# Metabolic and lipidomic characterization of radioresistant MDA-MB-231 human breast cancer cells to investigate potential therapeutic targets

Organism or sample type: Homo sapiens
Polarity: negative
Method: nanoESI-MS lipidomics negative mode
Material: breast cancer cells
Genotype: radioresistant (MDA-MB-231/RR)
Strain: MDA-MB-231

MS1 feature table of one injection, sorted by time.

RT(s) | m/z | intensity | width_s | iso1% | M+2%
86 | 861.5 | 4.2e3 | 4 | - | -
86 | 810.2 | 4.1e3 | 15 | 60 | -
86 | 722.5 | 3.4e3 | 3 | - | -
86 | 818.4 | 7.0e3 | 5 | - | -
86 | 835.5 | 4.9e3 | 2 | - | -
86 | 595.7 | 4.6e3 | 5 | - | -
86 | 806.1 | 4.1e3 | 2 | - | -
86 | 1041.8 | 3.9e3 | 5 | - | -
86 | 551.4 | 3.5e3 | 2 | - | -
86 | 765.6 | 3.1e3 | 3 | - | -
86 | 533.3 | 3.0e3 | 13 | - | -
86 | 605.6 | 2.9e3 | 1 | - | -
86 | 886.6 | 7.0e3 | 5 | 70 | -
86 | 632.2 | 5.5e3 | 12 | - | -
86 | 790.4 | 5.2e3 | 6 | - | -
86 | 631.2 | 4.4e3 | 2 | - | -
86 | 626.0 | 3.7e3 | 8 | - | -
86 | 1065.7 | 3.4e3 | 4 | - | -
86 | 1070.8 | 3.2e3 | 6 | - | -
86 | 865.6 | 3.2e3 | 4 | - | -
86 | 556.9 | 6.4e3 | 4 | - | -
86 | 1067.9 | 4.4e3 | 12 | 78 | -
86 | 589.0 | 4.1e3 | 2 | - | -
86 | 832.5 | 4.0e3 | 4 | - | -
86 | 767.6 | 3.9e3 | 7 | - | -
86 | 762.7 | 3.6e3 | 5 | - | -
86 | 810.9 | 3.6e3 | 5 | - | -
86 | 484.3 | 3.1e3 | 5 | - | -
86 | 567.1 | 5.2e3 | 7 | - | -
86 | 576.0 | 4.8e3 | 10 | - | -
86 | 591.8 | 4.5e3 | 2 | - | -
86 | 597.3 | 4.4e3 | 3 | - | -
86 | 1061.0 | 3.2e3 | 3 | - | -
86 | 636.0 | 3.0e3 | 8 | - | -
86 | 719.6 | 5.2e3 | 6 | - | -
86 | 750.5 | 4.5e3 | 6 | - | -
86 | 581.2 | 4.1e3 | 5 | - | -
86 | 576.1 | 5.4e3 | 8 | - | -
86 | 1041.4 | 3.7e3 | 6 | - | -
86 | 719.4 | 3.2e3 | 1 | - | -
86 | 654.0 | 3.1e3 | 4 | - | -
87 | 559.2 | 5.7e3 | 1 | - | -
87 | 600.1 | 5.5e3 | 6 | 51 | -
87 | 1070.4 | 3.6e3 | 6 | - | -
87 | 604.8 | 3.1e3 | 4 | - | -
87 | 1036.0 | 2.9e3 | 2 | - | -
87 | 561.3 | 6.1e3 | 1 | - | -
87 | 614.2 | 5.2e3 | 2 | - | -
87 | 550.2 | 4.5e3 | 4 | - | -
87 | 1066.0 | 4.2e3 | 10 | - | -
87 | 638.0 | 3.3e3 | 5 | - | -
87 | 534.1 | 3.3e3 | 9 | - | -
87 | 1063.5 | 3.2e3 | 4 | - | -
87 | 792.5 | 3.2e3 | 6 | - | -
87 | 832.1 | 3.1e3 | 3 | - | -
87 | 561.1 | 7.5e3 | 4 | - | -
87 | 577.4 | 3.8e3 | 1 | - | -
87 | 624.3 | 3.6e3 | 11 | - | -
87 | 553.1 | 3.3e3 | 6 | - | -
87 | 644.0 | 3.1e3 | 1 | - | -
87 | 580.2 | 6.7e3 | 9 | - | -
87 | 611.5 | 5.2e3 | 2 | - | -
87 | 511.0 | 4.6e3 | 7 | - | -
87 | 606.2 | 4.1e3 | 3 | - | -
87 | 618.0 | 3.7e3 | 8 | - | -
87 | 569.2 | 3.0e3 | 6 | - | -
87 | 538.2 | 5.7e3 | 10 | - | -
87 | 567.2 | 5.6e3 | 4 | - | -
87 | 819.4 | 5.3e3 | 5 | - | -
87 | 632.1 | 5.2e3 | 5 | - | -
87 | 587.6 | 4.1e3 | 2 | - | -
87 | 722.5 | 4.0e3 | 8 | 61 | -
87 | 766.6 | 3.9e3 | 6 | - | -
87 | 834.1 | 3.6e3 | 4 | - | -
87 | 864.5 | 3.4e3 | 10 | 77 | -
87 | 598.9 | 3.1e3 | 5 | - | -
87 | 748.6 | 6.7e3 | 3 | - | -
87 | 587.8 | 5.9e3 | 13 | - | -
87 | 834.1 | 4.6e3 | 12 | - | -
87 | 616.8 | 4.4e3 | 8 | - | -
87 | 552.0 | 4.1e3 | 5 | - | -
87 | 1062.6 | 4.0e3 | 5 | - | -
87 | 775.5 | 3.7e3 | 6 | - | -
87 | 744.6 | 3.4e3 | 6 | - | -
87 | 1041.5 | 3.0e3 | 6 | 103 | -
87 | 1059.6 | 2.9e3 | 3 | - | -
87 | 582.4 | 7.1e3 | 7 | - | -
87 | 835.6 | 5.8e3 | 4 | - | -
87 | 617.1 | 5.5e3 | 15 | - | -
87 | 831.6 | 5.1e3 | 10 | - | -
87 | 764.5 | 4.5e3 | 3 | - | -
87 | 630.9 | 4.2e3 | 3 | - | -
87 | 641.2 | 3.4e3 | 10 | - | -
87 | 639.7 | 3.4e3 | 1 | - | -
87 | 1087.8 | 3.1e3 | 3 | - | -
87 | 1042.1 | 2.9e3 | 5 | - | -
87 | 656.1 | 3.2e3 | 13 | - | -
87 | 639.0 | 2.9e3 | 5 | - | -
88 | 718.6 | 7.2e3 | 6 | - | -
88 | 759.6 | 6.7e3 | 1 | - | -
